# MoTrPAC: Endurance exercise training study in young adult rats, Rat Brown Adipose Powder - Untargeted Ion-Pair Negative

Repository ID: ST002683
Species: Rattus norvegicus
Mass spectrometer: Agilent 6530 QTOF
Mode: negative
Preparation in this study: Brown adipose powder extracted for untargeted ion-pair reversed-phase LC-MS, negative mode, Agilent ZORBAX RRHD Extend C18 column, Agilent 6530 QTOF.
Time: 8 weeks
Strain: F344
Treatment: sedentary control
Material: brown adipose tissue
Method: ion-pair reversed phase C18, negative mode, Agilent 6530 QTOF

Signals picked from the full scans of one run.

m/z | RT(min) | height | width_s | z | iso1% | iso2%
560.992 | 1.99 | 2.6e3 | 5 | - | - | -
802.975 | 1.99 | 2.2e3 | 15 | - | - | -
690.927 | 1.99 | 2.1e3 | 13 | - | - | -
618.920 | 1.99 | 2.1e3 | 8 | - | - | -
456.997 | 2.01 | 8.8e3 | 20 | - | - | -
539.001 | 2.01 | 8.6e3 | 19 | - | - | -
392.965 | 2.01 | 6.7e3 | 29 | - | - | -
293.020 | 2.01 | 5.7e3 | 11 | - | - | -
592.938 | 2.01 | 3.9e3 | 17 | - | - | -
532.925 | 2.01 | 2.8e3 | 20 | - | - | -
627.018 | 2.01 | 2.8e3 | 18 | - | - | -
662.986 | 2.01 | 2.7e3 | 23 | - | - | -
340.994 | 2.01 | 2.6e3 | 18 | - | - | -
614.983 | 2.01 | 2.5e3 | 18 | - | - | -
796.961 | 2.01 | 2.3e3 | 16 | - | - | -
672.948 | 2.01 | 2.1e3 | 11 | - | - | -
454.917 | 2.01 | 2.1e3 | 13 | - | - | -
479.005 | 2.03 | 6.1e3 | 9 | - | - | -
545.016 | 2.03 | 5.5e3 | 19 | - | - | -
232.999 | 2.03 | 4.5e3 | 11 | - | - | -
387.028 | 2.03 | 4.2e3 | 28 | - | - | -
598.959 | 2.03 | 3.8e3 | 17 | - | - | -
576.943 | 2.03 | 3.6e3 | 21 | - | - | -
674.940 | 2.03 | 3.2e3 | 14 | 1 | 53 | 42
720.975 | 2.03 | 3.1e3 | 21 | 1 | 49 | 60
408.989 | 2.03 | 2.9e3 | 12 | - | - | -
450.920 | 2.03 | 2.7e3 | 14 | - | - | -
469.026 | 2.03 | 2.5e3 | 11 | - | - | -
533.009 | 2.03 | 2.2e3 | 11 | - | - | -
250.972 | 2.04 | 7.7e3 | 12 | - | - | -
315.003 | 2.04 | 6.3e3 | 10 | - | - | -
490.966 | 2.04 | 5.9e3 | 11 | 1 | 31 | 84
558.967 | 2.04 | 5.0e3 | 18 | - | - | -
252.968 | 2.04 | 4.3e3 | 11 | - | - | -
572.970 | 2.04 | 4.2e3 | 7 | - | - | -
220.009 | 2.04 | 3.8e3 | 8 | - | - | -
714.959 | 2.04 | 3.6e3 | 16 | - | - | -
554.992 | 2.04 | 3.3e3 | 12 | - | - | -
408.960 | 2.04 | 3.2e3 | 12 | - | - | -
533.021 | 2.04 | 3.1e3 | 9 | - | - | -
394.962 | 2.04 | 2.8e3 | 28 | - | - | -
654.957 | 2.04 | 2.8e3 | 11 | - | - | -
738.958 | 2.04 | 2.5e3 | 16 | - | - | -
680.960 | 2.04 | 2.5e3 | 18 | - | - | -
512.933 | 2.04 | 2.4e3 | 17 | - | - | -
432.953 | 2.04 | 2.3e3 | 6 | - | - | -
536.920 | 2.04 | 2.2e3 | 15 | - | - | -
428.934 | 2.04 | 2.2e3 | 20 | - | - | -
274.949 | 2.04 | 2.1e3 | 8 | - | - | -
652.928 | 2.04 | 2.1e3 | 13 | - | - | -
330.868 | 2.04 | 2.0e3 | 9 | - | - | -
375.022 | 2.06 | 1.0e4 | 10 | 1 | 18 | -
474.968 | 2.06 | 8.8e3 | 19 | - | - | -
332.975 | 2.06 | 7.8e3 | 11 | - | - | -
414.978 | 2.06 | 7.0e3 | 12 | 1 | 25 | 86
321.019 | 2.06 | 6.2e3 | 13 | - | - | -
621.002 | 2.06 | 6.2e3 | 18 | - | - | -
496.977 | 2.06 | 5.6e3 | 12 | - | - | -
451.038 | 2.06 | 5.4e3 | 8 | - | - | -
574.958 | 2.06 | 5.2e3 | 13 | 1 | 37 | -
293.050 | 2.06 | 5.2e3 | 9 | - | - | -
482.983 | 2.06 | 4.7e3 | 25 | 1 | 37 | 37
656.958 | 2.06 | 3.7e3 | 18 | - | - | -
334.973 | 2.06 | 3.7e3 | 11 | - | - | -
561.004 | 2.06 | 3.6e3 | 6 | - | - | -
590.944 | 2.06 | 2.7e3 | 12 | - | - | -
696.972 | 2.06 | 2.7e3 | 5 | - | - | -
457.999 | 2.06 | 2.2e3 | 15 | - | - | -
566.977 | 2.06 | 2.2e3 | 13 | - | - | -
485.026 | 2.06 | 2.1e3 | 7 | - | - | -
239.016 | 2.06 | 2.1e3 | 8 | - | - | -
372.915 | 2.06 | 2.0e3 | 12 | - | - | -
596.956 | 2.06 | 2.0e3 | 15 | - | - | -
562.988 | 2.08 | 4.3e3 | 20 | - | - | -
534.919 | 2.08 | 2.8e3 | 17 | - | - | -
412.994 | 2.08 | 2.7e3 | 13 | - | - | -
382.013 | 2.08 | 2.7e3 | 20 | - | - | -
296.900 | 2.08 | 2.7e3 | 17 | - | - | -
632.957 | 2.08 | 2.6e3 | 24 | - | - | -
510.936 | 2.09 | 4.5e3 | 17 | - | - | -
309.045 | 2.11 | 3.5e3 | 7 | - | - | -
494.999 | 2.11 | 2.3e3 | 11 | - | - | -
338.056 | 2.13 | 8.7e3 | 11 | - | - | -
420.057 | 2.13 | 5.1e3 | 12 | - | - | -
442.041 | 2.13 | 3.8e3 | 6 | - | - | -
309.016 | 2.13 | 3.1e3 | 15 | - | - | -
348.970 | 2.13 | 2.6e3 | 16 | - | - | -
356.029 | 2.14 | 3.2e3 | 10 | - | - | -
616.089 | 2.14 | 2.5e3 | 6 | - | - | -
509.105 | 2.14 | 2.1e3 | 8 | - | - | -
344.073 | 2.14 | 2.0e3 | 9 | - | - | -
405.106 | 2.16 | 2.6e3 | 7 | - | - | -
448.050 | 2.16 | 2.2e3 | 11 | - | - | -
360.038 | 2.16 | 2.2e3 | 12 | - | - | -
378.011 | 2.16 | 2.1e3 | 10 | - | - | -
430.069 | 2.16 | 2.0e3 | 9 | - | - | -
392.151 | 2.18 | 2.9e3 | 6 | - | - | -
573.133 | 2.18 | 2.5e3 | 9 | - | - | -
429.098 | 2.18 | 2.4e3 | 9 | - | - | -
519.120 | 2.18 | 2.4e3 | 8 | - | - | -
497.151 | 2.18 | 2.3e3 | 10 | - | - | -
583.146 | 2.18 | 2.0e3 | 9 | - | - | -
473.060 | 2.18 | 2.0e3 | 25 | - | - | -
342.173 | 2.18 | 2.0e3 | 6 | - | - | -
354.082 | 2.19 | 7.8e3 | 10 | - | - | -
486.221 | 2.19 | 5.8e3 | 7 | - | - | -
491.132 | 2.19 | 5.7e3 | 9 | 1 | 26 | -
380.090 | 2.19 | 5.0e3 | 12 | - | - | -
189.097 | 2.19 | 4.3e3 | 9 | - | - | -
469.137 | 2.19 | 4.2e3 | 6 | - | - | -
501.143 | 2.19 | 3.3e3 | 8 | - | - | -
417.064 | 2.19 | 2.7e3 | 9 | - | - | -
498.174 | 2.19 | 2.4e3 | 4 | - | - | -
409.129 | 2.21 | 6.7e3 | 9 | 1 | 26 | -
415.147 | 2.21 | 5.6e3 | 8 | - | - | -
480.203 | 2.21 | 5.4e3 | 6 | 1 | 28 | -
152.029 | 2.21 | 5.3e3 | 14 | - | - | -
562.205 | 2.21 | 4.7e3 | 7 | 1 | 29 | -
436.242 | 2.21 | 4.7e3 | 7 | - | - | -
427.102 | 2.21 | 3.9e3 | 7 | - | - | -
262.070 | 2.21 | 3.9e3 | 11 | - | - | -
339.163 | 2.21 | 3.5e3 | 8 | - | - | -
533.166 | 2.21 | 3.5e3 | 8 | - | - | -
568.224 | 2.21 | 3.3e3 | 8 | - | - | -
536.210 | 2.21 | 3.3e3 | 6 | - | - | -
633.278 | 2.21 | 2.5e3 | 5 | - | - | -
639.298 | 2.21 | 2.3e3 | 4 | - | - | -
492.240 | 2.21 | 2.1e3 | 5 | - | - | -
622.210 | 2.21 | 2.0e3 | 5 | - | - | -
283.164 | 2.23 | 9.9e3 | 7 | 1 | 17 | -
451.162 | 2.23 | 4.9e3 | 7 | - | - | -
250.952 | 2.23 | 4.6e3 | 11 | - | - | -
430.223 | 2.23 | 4.6e3 | 7 | - | - | -
457.181 | 2.23 | 4.4e3 | 8 | - | - | -
551.137 | 2.23 | 3.6e3 | 7 | - | - | -
507.159 | 2.23 | 3.5e3 | 9 | - | - | -
310.123 | 2.23 | 2.7e3 | 9 | - | - | -
442.262 | 2.23 | 2.5e3 | 5 | - | - | -
400.058 | 2.23 | 2.5e3 | 10 | - | - | -
604.240 | 2.23 | 2.2e3 | 4 | - | - | -
620.115 | 2.23 | 2.0e3 | 9 | - | - | -
398.061 | 2.24 | 4.1e3 | 10 | - | - | -
480.065 | 2.24 | 2.6e3 | 12 | - | - | -
463.200 | 2.24 | 2.2e3 | 6 | - | - | -
539.190 | 2.24 | 2.1e3 | 10 | - | - | -
328.984 | 2.24 | 2.1e3 | 11 | - | - | -
386.108 | 2.26 | 3.8e3 | 11 | - | - | -
108.021 | 2.26 | 3.4e3 | 12 | - | - | -
633.136 | 2.26 | 2.6e3 | 8 | - | - | -
408.087 | 2.26 | 2.6e3 | 10 | - | - | -
502.051 | 2.26 | 2.4e3 | 10 | - | - | -
490.087 | 2.26 | 2.3e3 | 12 | - | - | -
326.989 | 2.28 | 6.0e3 | 14 | - | - | -
236.004 | 2.28 | 5.4e3 | 15 | - | - | -
462.093 | 2.28 | 3.9e3 | 13 | - | - | -
290.944 | 2.28 | 3.4e3 | 14 | - | - | -
391.020 | 2.28 | 2.8e3 | 7 | - | - | -
430.973 | 2.29 | 3.3e3 | 6 | - | - | -
616.092 | 2.29 | 3.2e3 | 19 | - | - | -
484.073 | 2.29 | 2.8e3 | 12 | - | - | -
476.965 | 2.29 | 2.5e3 | 5 | - | - | -
494.069 | 2.29 | 2.0e3 | 9 | - | - | -
628.044 | 2.31 | 3.6e3 | 27 | - | - | -
588.030 | 2.31 | 2.3e3 | 4 | - | - | -
395.097 | 2.31 | 2.2e3 | 4 | - | - | -
562.992 | 2.31 | 2.1e3 | 8 | - | - | -
452.083 | 2.33 | 9.3e3 | 25 | 1 | 17 | -
528.070 | 2.33 | 3.7e3 | 26 | - | - | -
687.162 | 2.33 | 2.8e3 | 15 | - | - | -
548.039 | 2.33 | 2.5e3 | 18 | - | - | -
570.051 | 2.33 | 2.1e3 | 7 | - | - | -
345.991 | 2.34 | 2.9e3 | 19 | - | - | -
781.120 | 2.34 | 2.4e3 | 21 | - | - | -
476.076 | 2.34 | 2.0e3 | 23 | - | - | -
699.116 | 2.36 | 4.0e3 | 13 | - | - | -
246.029 | 2.36 | 3.9e3 | 12 | - | - | -
599.142 | 2.36 | 3.8e3 | 13 | - | - | -
442.156 | 2.36 | 3.3e3 | 13 | - | - | -
606.272 | 2.36 | 3.0e3 | 8 | - | - | -
505.087 | 2.36 | 3.0e3 | 11 | - | - | -
776.210 | 2.36 | 2.6e3 | 9 | - | - | -
535.198 | 2.36 | 2.5e3 | 12 | - | - | -
758.238 | 2.36 | 2.1e3 | 8 | - | - | -
665.303 | 2.38 | 8.6e3 | 8 | 1 | 29 | -
541.130 | 2.38 | 7.9e3 | 11 | 1 | 39 | 55
600.249 | 2.38 | 7.3e3 | 9 | - | - | -
218.111 | 2.38 | 5.1e3 | 9 | - | - | -
765.278 | 2.38 | 4.3e3 | 7 | - | - | -
617.114 | 2.38 | 4.1e3 | 10 | - | - | -
682.254 | 2.38 | 3.8e3 | 9 | - | - | -
824.399 | 2.38 | 3.4e3 | 5 | - | - | -
700.224 | 2.38 | 3.1e3 | 9 | - | - | -
770.190 | 2.38 | 3.0e3 | 9 | - | - | -
613.312 | 2.38 | 3.0e3 | 4 | - | - | -
611.179 | 2.38 | 2.9e3 | 10 | - | - | -
563.166 | 2.38 | 2.4e3 | 6 | - | - | -
312.069 | 2.38 | 2.3e3 | 14 | - | - | -
720.265 | 2.38 | 2.2e3 | 5 | - | - | -
592.127 | 2.38 | 2.2e3 | 6 | - | - | -
317.102 | 2.38 | 2.2e3 | 7 | - | - | -
